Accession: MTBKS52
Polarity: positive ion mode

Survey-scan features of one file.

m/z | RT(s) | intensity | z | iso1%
747.559 | 950 | 1.4e1 | - | -
580.582 | 951 | 6.3e1 | - | -
576.545 | 951 | 5.8e1 | - | -
607.416 | 951 | 5.3e1 | - | -
602.561 | 951 | 3.7e1 | 1 | 57
508.485 | 951 | 2.9e1 | - | -
609.612 | 951 | 2.8e1 | - | -
637.376 | 951 | 2.0e1 | - | -
584.477 | 951 | 1.4e1 | - | -
143.962 | 951 | 6.3e1 | - | -
534.498 | 951 | 3.5e1 | - | -
335.279 | 951 | 1.5e1 | - | -
564.546 | 952 | 6.1e1 | - | -
562.535 | 952 | 5.0e1 | - | -
245.881 | 952 | 2.3e1 | - | -
436.365 | 952 | 2.2e1 | - | -
596.597 | 952 | 4.6e1 | - | -
636.633 | 952 | 3.5e1 | - | -
521.480 | 952 | 2.4e1 | - | -
522.500 | 953 | 3.6e1 | - | -
626.567 | 953 | 2.3e1 | - | -
569.583 | 953 | 2.2e1 | - | -
443.327 | 953 | 1.7e1 | - | -
408.323 | 953 | 1.4e1 | - | -
114.017 | 953 | 1.4e1 | - | -
620.603 | 953 | 5.9e1 | - | -
622.611 | 953 | 4.2e1 | - | -
565.547 | 953 | 3.7e1 | - | -
581.577 | 953 | 2.6e1 | - | -
526.527 | 954 | 4.1e1 | - | -
384.352 | 954 | 3.8e1 | - | -
603.555 | 954 | 2.4e1 | - | -
639.160 | 954 | 1.1e1 | - | -
607.585 | 954 | 2.6e1 | - | -
600.550 | 955 | 2.6e1 | - | -
656.631 | 955 | 1.6e1 | - | -
552.539 | 955 | 6.9e1 | - | -
512.508 | 955 | 4.2e1 | - | -
602.548 | 955 | 3.5e1 | - | -
637.648 | 955 | 1.9e1 | - | -
182.966 | 956 | 6.7e1 | - | -
606.591 | 956 | 6.0e1 | - | -
538.532 | 956 | 5.1e1 | - | -
572.511 | 956 | 2.2e1 | - | -
611.631 | 956 | 1.8e1 | - | -
484.385 | 956 | 1.6e1 | - | -
478.418 | 956 | 1.2e1 | - | -
111.520 | 956 | 5.8e1 | - | -
102.131 | 956 | 2.1e1 | - | -
566.555 | 957 | 6.1e1 | - | -
546.499 | 957 | 2.5e1 | - | -
241.890 | 957 | 2.0e1 | - | -
492.462 | 957 | 1.6e1 | - | -
578.559 | 957 | 6.5e1 | - | -
536.508 | 957 | 5.1e1 | - | -
141.000 | 957 | 3.1e1 | - | -
586.534 | 957 | 2.9e1 | - | -
600.535 | 957 | 2.8e1 | - | -
938.575 | 958 | 6.6e1 | 1 | 43
622.620 | 958 | 5.1e1 | - | -
618.589 | 958 | 5.1e1 | - | -
624.627 | 958 | 3.5e1 | - | -
595.580 | 958 | 3.2e1 | - | -
553.542 | 958 | 3.2e1 | - | -
588.553 | 958 | 3.0e1 | - | -
520.473 | 958 | 2.7e1 | - | -
652.664 | 958 | 2.6e1 | - | -
737.477 | 958 | 2.1e1 | - | -
575.526 | 958 | 2.0e1 | - | -
690.664 | 958 | 1.9e1 | - | -
494.820 | 958 | 1.5e1 | - | -
550.525 | 958 | 6.3e1 | - | -
568.575 | 958 | 5.0e1 | 1 | 46
523.494 | 958 | 2.6e1 | - | -
576.542 | 959 | 5.2e1 | - | -
628.561 | 959 | 2.9e1 | - | -
482.456 | 959 | 2.3e1 | - | -
751.523 | 959 | 1.7e1 | - | -
650.657 | 959 | 4.0e1 | - | -
103.957 | 959 | 2.8e1 | - | -
589.543 | 959 | 2.8e1 | - | -
429.317 | 959 | 2.2e1 | - | -
498.485 | 959 | 2.2e1 | - | -
383.301 | 959 | 2.0e1 | - | -
678.691 | 959 | 1.8e1 | - | -
149.025 | 959 | 1.4e1 | - | -
165.990 | 959 | 1.3e1 | - | -
579.551 | 960 | 2.7e1 | - | -
575.519 | 960 | 2.5e1 | - | -
339.348 | 960 | 2.3e1 | - | -
953.527 | 960 | 1.9e1 | - | -
671.616 | 960 | 1.2e1 | - | -
540.553 | 960 | 5.0e1 | - | -
536.519 | 960 | 4.4e1 | - | -
145.956 | 960 | 3.4e1 | - | -
813.480 | 960 | 2.6e1 | - | -
688.670 | 960 | 2.3e1 | - | -
689.669 | 960 | 2.3e1 | - | -
542.558 | 960 | 2.2e1 | - | -
663.644 | 960 | 1.8e1 | - | -
